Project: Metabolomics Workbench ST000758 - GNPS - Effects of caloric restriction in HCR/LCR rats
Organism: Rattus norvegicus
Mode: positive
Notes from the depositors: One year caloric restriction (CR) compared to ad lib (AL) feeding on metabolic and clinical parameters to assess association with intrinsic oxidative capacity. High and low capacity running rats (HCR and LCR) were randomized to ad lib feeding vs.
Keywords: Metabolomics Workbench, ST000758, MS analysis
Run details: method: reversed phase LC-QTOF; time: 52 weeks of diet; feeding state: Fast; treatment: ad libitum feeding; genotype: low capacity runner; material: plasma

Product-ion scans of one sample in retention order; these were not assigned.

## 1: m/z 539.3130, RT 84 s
86.0983, 1
104.1074, 7
184.0732, 2
192.9546, 1
236.9840, 1
240.1024, 3
286.9421, 1
313.2884, 1
316.9449, 1
319.1951, 4
337.2753, 2
371.1764, 1
399.1585, 1
439.1865, 1
443.1894, 2
443.2588, 1
455.1865, 8
473.1921, 2
479.1812, 1
499.2150, 1
499.2319, 1
502.2577, 2
502.3255, 11
509.7777, 6
520.3256, 1
520.3513, 1
537.5779, 1
539.3130, 100

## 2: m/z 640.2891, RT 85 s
104.1046, 17
184.0721, 5
262.0856, 31
278.0693, 17
477.1841, 11
507.2474, 54
518.3251, 46
520.3369, 43
537.1975, 44
542.3122, 56
542.3391, 18
558.2842, 70
558.3079, 18
580.2849, 100
622.3724, 25
640.2972, 73

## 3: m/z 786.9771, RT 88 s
104.1069, 4
184.0707, 2
240.1015, 1
313.2747, 1
319.1915, 1
455.1801, 1
479.1858, 1
497.7713, 1
499.2127, 1
502.2590, 1
502.3445, 2
506.7347, 1
507.2437, 1
509.7821, 1
515.3176, 2
518.3266, 1
527.3021, 3
534.2968, 2
534.3539, 1
539.3064, 6
539.7997, 1
542.3334, 1
558.2828, 2
558.3040, 2
558.7928, 1
672.8887, 2
784.4303, 1
786.9786, 100

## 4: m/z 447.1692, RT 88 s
59.0590, 3
83.0525, 2
98.9735, 4
147.1154, 7
159.0020, 7
259.0129, 6
267.1625, 98
268.1700, 3
285.1723, 45
303.1843, 6
326.2019, 2
327.1870, 69
345.1968, 25
345.2203, 4
387.2063, 17
387.2446, 4
391.0837, 2
391.1136, 5
447.1700, 100

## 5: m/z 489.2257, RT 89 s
59.0627, 39
88.1136, 2
105.0726, 31
119.0474, 12
489.2288, 100

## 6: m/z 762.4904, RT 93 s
104.1062, 5
184.0718, 7
198.0849, 1
313.2722, 2
419.1831, 7
431.1931, 3
459.2486, 1
475.2025, 5
475.2424, 2
478.2633, 8
478.3276, 3
478.3453, 2
485.7771, 2
496.3452, 8
497.3416, 2
510.3434, 2
515.3151, 15
515.3452, 1
518.3104, 2
518.3273, 8
534.2820, 18
555.1896, 2
658.2787, 2
702.2963, 8
702.3928, 2
726.4358, 9
744.4100, 2
762.4916, 100

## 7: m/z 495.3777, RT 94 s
104.1052, 8
184.0719, 100
478.3284, 98

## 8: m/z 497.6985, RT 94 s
60.0830, 2
86.0977, 7
87.1004, 2
104.1076, 28
105.1106, 10
124.9997, 11
166.0623, 3
184.0726, 100
185.0758, 47
258.1096, 4
313.2725, 3
314.2765, 10
420.2579, 4
479.3319, 62
495.7466, 6

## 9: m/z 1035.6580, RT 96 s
104.1086, 1
184.0710, 1
478.3206, 3
496.3337, 13
497.3348, 1
510.3475, 1
534.2853, 1
599.4333, 1
787.9910, 2
926.5209, 1
991.6670, 20
995.4095, 1
1014.6577, 1
1029.5951, 1
1032.2915, 1
1035.6522, 100

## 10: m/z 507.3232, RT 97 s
60.0812, 1
86.0963, 1
104.1067, 10
146.9820, 1
166.0658, 1
184.0732, 10
221.0111, 1
240.0985, 3
244.9403, 1
300.9703, 1
313.2749, 4
342.0291, 1
342.1865, 3
351.1948, 1
403.2176, 2
421.2138, 2
459.2513, 15
462.2729, 2
462.2941, 1
477.2344, 1
477.7895, 2
478.3317, 18
480.2950, 5
490.2216, 1
494.7757, 1
496.3414, 29
498.3169, 3
507.3249, 100

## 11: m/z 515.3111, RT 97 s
86.0979, 1
104.1073, 10
162.9470, 2
184.0742, 1
236.9819, 1
240.0996, 1
313.2740, 3
316.9506, 1
330.2111, 1
359.1840, 1
419.1874, 1
419.2562, 1
431.1874, 3
449.1992, 2
475.2144, 1
476.7711, 1
478.2578, 2
478.3292, 16
485.7767, 6
496.3467, 1
511.1475, 1
515.3136, 100

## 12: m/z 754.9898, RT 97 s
104.1078, 6
184.0715, 8
313.2747, 3
459.2442, 17
462.2939, 2
478.3357, 9
496.3411, 79
497.3409, 3
518.3211, 100
754.9939, 89
